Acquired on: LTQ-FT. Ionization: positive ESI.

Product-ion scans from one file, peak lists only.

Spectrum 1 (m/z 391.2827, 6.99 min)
strong (>30%): 149.021 150.017 280.123
medium (5-30%): 166.930 167.929 260.777 261.788 279.349 351.072 374.250
weak (<5%): 259.867 374.855

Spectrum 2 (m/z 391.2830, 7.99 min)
strong (>30%): 149.020 149.959 166.969 278.932 280.141
medium (5-30%): 167.893 251.183 256.229 261.815 364.290 373.985
weak (<5%): 112.887 251.812 302.725

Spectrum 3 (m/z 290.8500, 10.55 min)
strong (>30%): 206.867

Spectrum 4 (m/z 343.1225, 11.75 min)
strong (>30%): 324.972
weak (<5%): 288.841

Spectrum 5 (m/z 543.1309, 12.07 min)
strong (>30%): 381.185
medium (5-30%): 363.221 453.302
weak (<5%): 372.298

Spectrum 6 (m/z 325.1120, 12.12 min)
strong (>30%): 288.872
medium (5-30%): 162.846 253.053 258.868 271.039 307.119
weak (<5%): 144.914

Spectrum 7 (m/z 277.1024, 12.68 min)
strong (>30%): 147.942
medium (5-30%): 129.986 260.080
weak (<5%): 101.950 259.074

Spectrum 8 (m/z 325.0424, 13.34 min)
strong (>30%): 212.990 268.158
medium (5-30%): 227.089 269.265 307.157
weak (<5%): 212.003

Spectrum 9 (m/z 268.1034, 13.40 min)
strong (>30%): 135.971

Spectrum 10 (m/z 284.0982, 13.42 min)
strong (>30%): 151.960

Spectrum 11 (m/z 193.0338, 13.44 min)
strong (>30%): 174.901
medium (5-30%): 146.933

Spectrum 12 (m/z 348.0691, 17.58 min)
strong (>30%): 135.959
medium (5-30%): 119.004

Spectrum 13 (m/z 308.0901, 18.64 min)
strong (>30%): 178.989
medium (5-30%): 161.933 162.927 179.974 233.042 234.118
weak (<5%): 290.194 291.131

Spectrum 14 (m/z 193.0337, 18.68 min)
strong (>30%): 174.890
weak (<5%): 146.901

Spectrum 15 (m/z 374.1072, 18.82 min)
strong (>30%): 182.082
medium (5-30%): 164.990

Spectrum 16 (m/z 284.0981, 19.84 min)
strong (>30%): 151.945

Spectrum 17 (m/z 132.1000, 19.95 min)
strong (>30%): 85.915

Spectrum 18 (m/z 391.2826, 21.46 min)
strong (>30%): 149.019 278.943 279.974
medium (5-30%): 150.037 166.899 167.909 230.120 260.285 296.123 302.036 346.183 347.872 351.251 374.065 375.147
weak (<5%): 131.150

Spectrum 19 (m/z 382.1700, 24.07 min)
strong (>30%): 220.122
medium (5-30%): 202.207 363.184 364.107
weak (<5%): 289.917 336.316 372.706

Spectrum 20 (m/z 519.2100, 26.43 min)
strong (>30%): 169.460 474.377 491.637 501.178
medium (5-30%): 339.109

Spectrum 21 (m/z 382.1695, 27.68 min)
strong (>30%): 220.118 221.170

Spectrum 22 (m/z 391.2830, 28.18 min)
strong (>30%): 149.026 150.017 166.804
medium (5-30%): 141.144 167.927 245.040 255.301 260.243 261.210 279.059 280.248 290.782 351.182 375.259
weak (<5%): 231.252 315.037 329.014 333.882 347.287

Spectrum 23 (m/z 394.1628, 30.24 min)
strong (>30%): 248.074 265.108
medium (5-30%): 161.966 319.203
weak (<5%): 376.189

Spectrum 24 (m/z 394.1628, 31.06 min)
strong (>30%): 248.033 265.105
medium (5-30%): 161.998 319.194

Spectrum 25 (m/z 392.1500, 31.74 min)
strong (>30%): 245.094
medium (5-30%): 149.017 374.266
weak (<5%): 166.936 279.041

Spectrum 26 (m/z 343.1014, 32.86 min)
strong (>30%): 162.969 181.050
medium (5-30%): 325.128

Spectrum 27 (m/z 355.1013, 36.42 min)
strong (>30%): 162.930
weak (<5%): 145.046

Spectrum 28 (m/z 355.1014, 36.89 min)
strong (>30%): 162.965

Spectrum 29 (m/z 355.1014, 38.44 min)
strong (>30%): 163.031
medium (5-30%): 192.985

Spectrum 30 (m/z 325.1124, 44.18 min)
strong (>30%): 268.179
medium (5-30%): 269.282
weak (<5%): 212.130 270.974

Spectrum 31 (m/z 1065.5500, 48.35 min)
strong (>30%): 605.475 933.824 1017.799 1047.935
medium (5-30%): 608.797 728.272 904.000 1016.753 1046.784

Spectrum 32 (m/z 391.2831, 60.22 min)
strong (>30%): 149.028 280.037 374.208
medium (5-30%): 150.047 167.010 167.994 197.251 203.233 249.310 256.969 259.721 261.128 278.871 346.309 354.319 357.273 375.177 383.163
weak (<5%): 110.870 212.133 216.235 302.282

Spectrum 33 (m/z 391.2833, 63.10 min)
strong (>30%): 149.027 374.297
medium (5-30%): 149.891 157.182 166.823 168.110 261.326 278.929 280.053 290.256 301.199 332.871 343.144 356.220 369.727 375.306 381.986
weak (<5%): 242.845 281.164 321.314 325.327 373.144

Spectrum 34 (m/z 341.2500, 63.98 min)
strong (>30%): 323.246
medium (5-30%): 300.292
weak (<5%): 305.335

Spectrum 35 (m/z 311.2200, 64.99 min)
strong (>30%): 293.212
medium (5-30%): 264.961 275.178
weak (<5%): 181.043 253.292 283.250

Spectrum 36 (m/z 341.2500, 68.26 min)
strong (>30%): 323.247
weak (<5%): 120.995 247.294 305.153

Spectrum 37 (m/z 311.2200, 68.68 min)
strong (>30%): 293.211
medium (5-30%): 251.190 275.238
weak (<5%): 229.198 265.125 267.106

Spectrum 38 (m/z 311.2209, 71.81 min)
strong (>30%): 293.209
medium (5-30%): 251.202 253.173 275.248
weak (<5%): 169.095 194.988 239.140

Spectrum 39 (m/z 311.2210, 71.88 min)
strong (>30%): 293.216
medium (5-30%): 251.219 253.213 275.260
weak (<5%): 129.067

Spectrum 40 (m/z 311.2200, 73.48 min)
strong (>30%): 293.206
medium (5-30%): 275.238
weak (<5%): 157.047 253.226 302.308

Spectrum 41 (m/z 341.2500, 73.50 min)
strong (>30%): 323.231
medium (5-30%): 299.099
weak (<5%): 259.316

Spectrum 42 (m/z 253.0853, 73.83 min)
strong (>30%): 150.960 151.904 236.154
medium (5-30%): 130.080 154.164 162.096 188.110 206.254 208.219 218.021 226.109 238.128 239.240
weak (<5%): 108.893 115.087 129.079 153.069 167.158 170.169 213.246 217.269 220.100

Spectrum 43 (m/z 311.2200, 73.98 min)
strong (>30%): 293.216
medium (5-30%): 275.298
weak (<5%): 251.171 253.247 270.275

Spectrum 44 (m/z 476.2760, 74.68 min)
strong (>30%): 335.321
weak (<5%): 458.326

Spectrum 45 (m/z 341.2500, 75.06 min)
strong (>30%): 323.243
medium (5-30%): 251.232
weak (<5%): 120.906 147.078 160.887 260.280 297.328

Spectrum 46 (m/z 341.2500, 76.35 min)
strong (>30%): 323.248
medium (5-30%): 305.338
weak (<5%): 121.016 247.202 251.043

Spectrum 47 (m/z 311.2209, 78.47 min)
strong (>30%): 293.212
medium (5-30%): 269.116 275.267
weak (<5%): 183.135 251.173 253.179

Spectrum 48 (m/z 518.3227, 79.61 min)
strong (>30%): 184.094 500.515

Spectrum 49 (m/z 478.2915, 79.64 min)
strong (>30%): 337.316
weak (<5%): 460.405

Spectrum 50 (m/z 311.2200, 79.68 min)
strong (>30%): 293.211
medium (5-30%): 253.182 275.188 283.179
weak (<5%): 162.959 179.054 181.062 237.108 265.022

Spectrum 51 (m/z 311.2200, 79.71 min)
strong (>30%): 293.204
medium (5-30%): 253.045 275.246
weak (<5%): 183.120 189.188 194.970 211.193 239.174 247.296 267.055

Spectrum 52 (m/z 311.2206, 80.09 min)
strong (>30%): 293.204
medium (5-30%): 251.272 253.086 275.137
weak (<5%): 283.183

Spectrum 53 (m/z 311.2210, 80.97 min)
strong (>30%): 293.209
medium (5-30%): 253.257 275.300
weak (<5%): 167.049 219.038 302.989

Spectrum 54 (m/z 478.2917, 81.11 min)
strong (>30%): 460.403
medium (5-30%): 417.194

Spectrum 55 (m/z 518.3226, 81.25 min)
strong (>30%): 500.461
medium (5-30%): 184.057

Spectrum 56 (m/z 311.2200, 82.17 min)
strong (>30%): 293.215
medium (5-30%): 237.162 275.185
weak (<5%): 195.005 221.276 253.272

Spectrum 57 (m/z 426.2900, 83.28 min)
strong (>30%): 408.271
medium (5-30%): 175.143 208.216 249.220 281.200 290.929 324.331 325.241 328.181 336.056 341.193 354.216 358.299 377.264 378.729 381.431 382.393 396.173 409.441 411.350
weak (<5%): 352.219 365.677

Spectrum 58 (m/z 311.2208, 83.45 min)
strong (>30%): 293.217
medium (5-30%): 275.334

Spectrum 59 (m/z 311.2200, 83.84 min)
strong (>30%): 293.205
medium (5-30%): 253.110 275.145
weak (<5%): 211.167 283.258

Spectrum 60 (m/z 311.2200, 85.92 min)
strong (>30%): 293.204
medium (5-30%): 195.012
weak (<5%): 127.014 174.987 181.168 211.264 236.784 253.117 283.236

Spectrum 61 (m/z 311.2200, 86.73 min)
strong (>30%): 293.208
medium (5-30%): 184.875 247.040 253.297 275.181 283.198
weak (<5%): 95.067 205.065 249.188 267.100 269.091 281.192

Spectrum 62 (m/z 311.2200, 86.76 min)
strong (>30%): 293.214
medium (5-30%): 197.025 253.281 275.254
weak (<5%): 155.055 199.093 239.177 251.101 265.242

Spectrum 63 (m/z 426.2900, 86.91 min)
strong (>30%): 301.283 306.978 408.271
medium (5-30%): 154.877 173.015 239.130 239.885 262.997 335.700 357.380 366.721 409.454 410.380
